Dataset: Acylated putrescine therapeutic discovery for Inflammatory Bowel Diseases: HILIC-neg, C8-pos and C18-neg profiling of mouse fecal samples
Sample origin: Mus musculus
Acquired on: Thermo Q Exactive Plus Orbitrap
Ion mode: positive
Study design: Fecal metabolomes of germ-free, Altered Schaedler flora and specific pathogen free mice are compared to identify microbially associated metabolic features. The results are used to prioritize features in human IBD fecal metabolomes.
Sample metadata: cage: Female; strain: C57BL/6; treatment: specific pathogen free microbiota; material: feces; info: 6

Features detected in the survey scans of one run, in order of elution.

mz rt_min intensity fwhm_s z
556.530 8.33 1.1e6 4 1
628.967 8.33 1.1e6 9 -
832.945 8.33 1.1e6 9 -
578.512 8.33 1.0e6 4 1
817.936 8.33 9.7e5 9 -
551.424 8.33 9.2e5 10 -
690.551 8.33 4.2e5 7 1
910.994 8.33 3.4e5 8 -
618.211 8.34 1.6e6 9 -
629.218 8.34 1.5e6 9 -
617.960 8.34 1.1e6 9 -
695.506 8.34 8.2e5 7 1
740.522 8.34 7.1e5 3 1
285.242 8.34 4.6e5 14 1
238.067 8.34 4.0e5 34 -
660.577 8.34 9.7e5 5 -
676.497 8.34 6.1e5 8 -
687.754 8.35 6.2e5 7 -
677.249 8.35 4.0e5 6 -
818.270 8.35 1.4e6 9 -
618.462 8.35 1.2e6 9 -
687.503 8.35 4.5e5 6 -
881.310 8.35 3.5e5 8 -
618.964 8.35 3.3e5 7 -
676.999 8.36 5.8e5 9 -
661.580 8.36 4.1e5 5 -
896.320 8.36 3.8e5 8 -
741.224 8.37 6.0e5 8 -
559.675 8.37 1.8e6 7 -
607.205 8.37 1.5e6 9 -
559.925 8.37 1.2e6 8 -
665.741 8.37 9.8e5 8 -
676.748 8.37 9.0e5 8 -
618.713 8.37 7.1e5 7 -
881.643 8.37 5.3e5 6 3
576.499 8.37 3.6e5 5 1
606.954 8.37 1.2e6 9 2
818.939 8.37 6.2e5 7 -
895.985 8.37 3.3e5 6 -
556.473 8.38 8.3e5 3 -
564.536 8.38 6.3e5 4 1
520.436 8.38 4.8e5 4 1
740.890 8.38 1.2e6 8 -
665.992 8.38 7.3e5 9 -
520.509 8.39 1.8e6 3 1
559.424 8.39 1.3e6 9 -
607.706 8.39 6.6e5 6 -
867.303 8.39 5.7e5 7 -
560.176 8.39 5.3e5 8 -
449.154 8.39 4.8e5 31 -
648.577 8.39 1.2e6 4 1
654.735 8.39 1.2e6 7 -
803.260 8.39 1.1e6 8 3
596.449 8.39 1.1e6 9 -
700.488 8.39 9.2e5 4 1
866.968 8.39 7.8e5 7 1
789.588 8.39 7.1e5 8 -
586.518 8.39 6.2e5 4 -
557.476 8.39 3.4e5 4 -
666.243 8.40 5.0e5 7 -
867.637 8.40 3.7e5 6 -
796.593 8.41 4.8e5 4 1
801.548 8.41 1.6e6 4 1
654.986 8.41 9.1e5 8 -
655.236 8.41 6.3e5 7 -
596.198 8.41 1.4e6 9 2
788.585 8.41 1.2e6 9 3
851.959 8.41 6.2e5 9 -
583.451 8.41 4.5e5 8 -
551.504 8.41 3.4e5 5 -
595.947 8.42 1.1e6 9 1
584.501 8.42 1.0e6 4 1
866.634 8.42 4.7e5 9 -
552.430 8.42 4.6e5 11 -
488.467 8.42 4.3e5 4 1
713.271 8.42 4.2e5 7 -
727.572 8.42 4.0e5 4 1
553.439 8.42 3.2e5 6 -
789.922 8.42 3.2e5 9 -
643.979 8.42 1.1e6 9 -
493.422 8.42 8.8e5 3 1
654.484 8.43 8.6e5 7 -
702.265 8.43 5.8e5 7 -
852.961 8.43 3.8e5 8 -
279.232 8.43 7.2e5 7 1
585.443 8.44 1.1e6 8 -
691.007 8.44 5.6e5 5 -
720.554 8.45 9.7e5 4 1
643.477 8.45 9.6e5 8 1
511.354 8.45 8.4e5 3 1
408.309 8.45 5.3e5 34 1
518.457 8.45 4.3e5 4 -
713.447 8.45 4.1e5 4 3
965.617 8.45 3.5e5 5 1
643.728 8.45 1.3e6 9 2
852.293 8.45 9.2e5 9 -
633.223 8.45 6.9e5 8 -
852.627 8.45 6.9e5 8 -
773.909 8.45 1.5e6 8 3
962.817 8.45 1.2e6 2 1
546.488 8.45 5.0e5 4 1
584.941 8.46 1.0e6 9 -
810.733 8.46 4.1e5 4 1
915.332 8.46 3.4e5 5 -
574.436 8.46 1.3e6 8 -
770.569 8.46 4.5e5 5 1
585.192 8.47 1.4e6 9 2
632.973 8.47 1.3e6 6 -
837.283 8.47 8.3e5 9 3
549.449 8.47 7.7e5 4 -
544.494 8.47 5.9e5 5 1
691.509 8.47 5.0e5 6 -
702.014 8.47 3.9e5 4 1
493.356 8.47 3.4e5 4 -
574.185 8.47 1.8e6 9 2
734.580 8.47 4.4e5 7 1
632.722 8.48 1.6e6 8 1
822.942 8.48 1.4e6 8 -
669.245 8.48 1.0e6 8 -
535.472 8.48 3.8e5 4 1
477.391 8.48 1.7e6 4 1
573.934 8.48 1.4e6 7 1
632.471 8.48 1.0e6 8 -
680.252 8.48 8.4e5 9 2
824.565 8.48 7.4e5 5 -
823.611 8.48 5.7e5 6 -
499.373 8.48 4.9e5 3 -
900.991 8.48 4.4e5 6 1
622.217 8.49 8.1e5 6 -
691.258 8.49 6.8e5 9 2
552.499 8.49 4.9e5 3 1
512.504 8.49 4.3e5 5 -
885.981 8.49 3.5e5 4 -
739.533 8.49 9.1e5 6 -
680.001 8.49 6.7e5 5 -
750.585 8.49 5.3e5 4 1
611.463 8.49 3.3e5 11 -
693.507 8.49 3.3e5 6 -
622.468 8.49 3.3e5 4 -
693.555 8.49 1.3e6 4 1
537.395 8.49 6.1e5 5 1
395.367 8.49 5.8e5 6 1
611.210 8.49 5.7e5 8 -
515.413 8.49 5.2e5 4 -
700.609 8.49 4.2e5 4 -
533.443 8.49 3.9e5 5 -
825.568 8.49 3.6e5 5 -
728.032 8.49 3.3e5 5 -
707.523 8.50 4.7e5 3 1
463.451 8.50 4.3e5 5 1
886.316 8.50 5.5e5 5 -
532.439 8.51 1.2e6 5 -
621.715 8.51 1.5e6 8 -
658.740 8.51 5.6e5 8 -
696.650 8.51 3.8e5 4 1
546.455 8.51 3.7e5 4 -
807.932 8.52 1.2e6 8 3
621.464 8.52 1.2e6 8 2
823.277 8.52 1.1e6 6 -
822.608 8.52 8.6e5 9 -
668.995 8.52 8.0e5 4 2
848.539 8.52 4.6e5 3 1
886.650 8.52 4.2e5 8 -
610.458 8.52 1.1e6 8 2
540.535 8.53 1.9e6 4 1
808.604 8.53 9.5e5 7 -
717.525 8.53 9.3e5 4 -
669.747 8.53 4.9e5 7 -
599.449 8.54 8.3e5 9 2
610.709 8.54 1.3e6 9 -
804.550 8.54 8.6e5 3 1
808.935 8.54 6.3e5 7 -
717.026 8.54 3.9e5 5 -
857.633 8.54 3.4e5 5 -
599.702 8.55 1.4e6 8 -
647.232 8.55 1.1e6 8 -
658.239 8.55 1.1e6 8 -
856.630 8.55 5.1e5 7 3
871.305 8.55 5.0e5 8 3
716.775 8.55 4.4e5 2 -
740.523 8.55 3.9e5 3 1
586.517 8.55 1.9e6 5 -
657.988 8.55 8.3e5 8 1
538.520 8.56 1.3e6 4 1
793.257 8.56 1.1e6 8 3
546.525 8.56 8.0e5 3 1
586.439 8.56 6.1e5 3 1
706.020 8.56 4.3e5 5 -
560.502 8.56 4.2e5 4 1
764.557 8.56 3.5e5 5 -
733.575 8.56 3.5e5 3 -
647.734 8.56 6.9e5 7 -
600.204 8.56 5.5e5 6 -
695.264 8.56 3.4e5 6 -
658.489 8.57 9.8e5 8 -
728.619 8.57 8.7e5 4 1
587.465 8.57 6.4e5 5 1
705.769 8.57 4.6e5 9 2
587.521 8.57 8.3e5 5 -
857.299 8.57 5.4e5 8 -
705.520 8.57 3.6e5 4 -
653.454 8.57 1.5e6 5 1
646.981 8.57 9.3e5 8 -
615.498 8.57 5.9e5 3 1
594.509 8.57 4.6e5 3 1
673.551 8.57 3.4e5 4 1
582.509 8.58 5.9e5 4 1
588.445 8.58 1.3e6 9 -
299.258 8.58 7.2e5 9 1
577.519 8.58 6.2e5 9 -
695.013 8.58 5.4e5 7 -
704.567 8.59 1.7e6 5 1
674.593 8.59 1.3e6 5 1
635.975 8.59 8.9e5 7 -
584.561 8.59 3.8e5 4 1
767.562 8.59 3.5e5 6 1
647.984 8.59 3.2e5 7 -
588.696 8.59 1.7e6 8 2
647.483 8.59 1.0e6 8 -
841.955 8.59 6.6e5 8 3
601.495 8.59 3.2e5 4 -
636.226 8.60 1.3e6 9 -
694.762 8.60 7.1e5 6 -
905.997 8.60 3.2e5 6 -
588.946 8.60 1.3e6 8 -
746.570 8.60 1.1e6 4 1
766.559 8.60 6.8e5 6 -
684.006 8.60 6.4e5 7 -
694.511 8.60 4.2e5 9 1
589.448 8.60 3.7e5 6 -
778.582 8.61 1.9e6 9 3
636.476 8.61 9.8e5 9 -
537.536 8.61 7.3e5 4 1
777.549 8.61 5.2e5 5 1
692.522 8.61 4.2e5 9 -
842.958 8.61 4.1e5 9 -
568.565 8.61 3.6e5 3 1
532.472 8.62 5.4e5 4 1
625.469 8.62 9.3e5 8 -
683.756 8.62 7.6e5 8 2
636.727 8.62 6.3e5 7 -
827.948 8.63 7.7e5 9 -
683.504 8.63 4.5e5 9 1
813.607 8.63 4.0e5 5 -
747.538 8.63 4.0e5 4 1
624.968 8.64 9.4e5 9 -
828.282 8.64 4.3e5 7 -
594.452 8.64 3.4e5 5 1
625.219 8.65 1.2e6 9 2
812.603 8.65 7.6e5 5 -
279.232 8.65 4.3e5 13 -
558.509 8.65 1.1e6 9 -
534.452 8.65 9.0e5 4 1
583.470 8.65 8.7e5 3 1
827.280 8.65 8.6e5 7 3
409.383 8.65 7.4e5 6 1
765.549 8.65 4.8e5 4 -
890.988 8.65 3.7e5 10 3
625.972 8.65 3.5e5 6 -
563.465 8.66 1.5e6 9 1
672.749 8.66 9.2e5 9 2
579.518 8.66 8.5e5 4 1
813.273 8.66 8.5e5 9 -
673.000 8.66 7.6e5 9 -
661.492 8.66 7.0e5 7 -
592.530 8.66 6.0e5 3 1
754.634 8.66 4.4e5 4 1
874.554 8.66 3.2e5 4 -
614.463 8.66 8.3e5 8 -
667.548 8.66 1.9e6 4 -
543.477 8.67 6.6e5 4 1
672.498 8.67 5.6e5 9 1
613.962 8.67 9.0e5 8 -
742.538 8.67 6.3e5 5 -
662.592 8.67 4.1e5 4 1
614.213 8.68 1.2e6 8 2
668.551 8.68 7.9e5 4 1
661.993 8.68 7.8e5 9 -
712.609 8.68 7.6e5 4 1
756.551 8.68 5.0e5 4 1
779.560 8.68 4.1e5 4 1
812.938 8.68 1.2e6 8 -
861.971 8.68 4.9e5 8 -
808.584 8.69 1.3e6 6 1
875.977 8.69 3.7e5 7 3
661.743 8.69 1.0e6 8 -
790.640 8.70 1.0e6 3 1
812.621 8.70 8.0e5 3 1
798.263 8.70 1.9e6 9 3
650.736 8.70 1.2e6 8 2
566.551 8.70 1.1e6 4 1
650.485 8.70 8.4e5 7 2
559.513 8.70 4.7e5 10 1
861.303 8.70 4.7e5 7 1
662.244 8.71 4.7e5 9 -
698.517 8.71 4.3e5 9 -
687.009 8.71 4.1e5 9 -
603.206 8.72 1.8e6 8 2
602.955 8.72 1.3e6 8 2
797.929 8.72 1.3e6 9 1
588.533 8.72 7.7e5 4 1
633.506 8.72 6.6e5 4 1
861.637 8.72 6.3e5 8 -
846.961 8.72 6.3e5 8 1
628.553 8.72 4.5e5 4 1
523.472 8.72 3.9e5 9 -
558.488 8.72 6.4e5 4 1
803.564 8.72 5.2e5 4 -
698.266 8.72 4.6e5 10 -
600.411 8.72 3.3e5 5 -
698.015 8.73 3.5e5 7 1
709.273 8.73 4.2e5 7 -
491.407 8.73 3.5e5 6 1
735.538 8.74 1.4e6 5 1
599.407 8.74 7.0e5 5 -
705.564 8.74 6.2e5 5 1
753.549 8.74 8.3e5 4 1
564.535 8.74 4.6e5 8 1
748.594 8.74 4.2e5 5 1
487.455 8.74 9.2e5 6 1
672.557 8.74 7.0e5 4 1
608.469 8.74 6.3e5 4 1
591.441 8.74 5.1e5 5 1
925.623 8.74 5.0e5 4 1
640.231 8.74 4.9e5 7 -
639.980 8.75 7.7e5 9 -
730.583 8.75 6.6e5 6 1
831.951 8.75 5.6e5 7 -
772.585 8.75 9.5e5 4 1
637.459 8.75 3.5e5 4 -
920.667 8.75 3.2e5 5 1
639.730 8.76 1.1e6 9 -
622.541 8.76 6.9e5 4 1
725.547 8.76 4.9e5 5 -
627.535 8.76 4.4e5 5 -
629.453 8.76 4.0e5 4 1
628.974 8.76 6.9e5 9 -
687.260 8.76 5.9e5 8 -
877.580 8.76 4.4e5 6 1
790.575 8.76 3.9e5 4 1
552.432 8.77 1.5e6 4 -
553.439 8.77 1.1e6 4 1
628.723 8.77 9.8e5 9 2
551.425 8.77 9.4e5 6 -
687.511 8.77 5.6e5 9 -
676.002 8.77 5.5e5 6 -
847.296 8.77 5.2e5 9 -
846.627 8.77 5.1e5 8 -
707.522 8.77 3.8e5 5 1
748.527 8.77 5.0e5 3 1
895.994 8.77 3.4e5 8 -
676.253 8.78 7.3e5 9 2
628.472 8.78 7.0e5 8 -
723.783 8.78 3.3e5 5 -
832.286 8.78 7.8e5 7 1
895.659 8.78 4.1e5 7 -
818.279 8.79 5.1e5 10 -
881.319 8.79 3.7e5 6 -
832.955 8.79 3.5e5 7 -
832.620 8.80 6.4e5 8 -
596.524 8.80 5.5e5 5 -
601.478 8.80 3.9e5 5 1
713.027 8.80 3.6e5 7 -
676.504 8.80 6.5e5 6 -
664.996 8.81 6.4e5 6 2
709.538 8.82 1.3e6 4 1
665.748 8.82 3.8e5 9 -
702.624 8.82 1.8e6 4 1
617.716 8.82 1.4e6 8 2
742.574 8.82 1.1e6 4 1
817.276 8.82 1.0e6 8 3
617.466 8.82 1.0e6 8 -
579.535 8.82 5.8e5 6 -
865.973 8.82 4.0e5 6 -
880.650 8.82 3.8e5 7 3
701.518 8.82 3.2e5 7 -
718.538 8.83 6.4e5 4 -
665.532 8.83 5.9e5 5 1
866.643 8.83 4.0e5 8 -
810.601 8.83 1.3e6 6 1
654.240 8.83 8.9e5 8 -
665.246 8.83 7.6e5 9 -
724.526 8.84 1.5e6 3 1
617.967 8.84 1.2e6 7 -
642.982 8.84 6.0e5 9 -
805.580 8.84 3.4e5 4 1
700.528 8.84 3.4e5 5 -
653.989 8.85 7.1e5 7 2
580.532 8.85 5.0e5 5 -
654.741 8.85 4.8e5 6 -
701.769 8.85 5.6e5 5 2
866.308 8.86 6.1e5 7 -
692.404 8.86 5.1e5 4 2
658.540 8.86 4.7e5 4 1
599.503 8.86 1.5e6 4 1
756.598 8.86 1.2e6 4 1
761.554 8.86 1.1e6 5 1
702.022 8.86 5.4e5 4 -
657.469 8.86 5.1e5 5 1
712.775 8.86 4.1e5 9 2
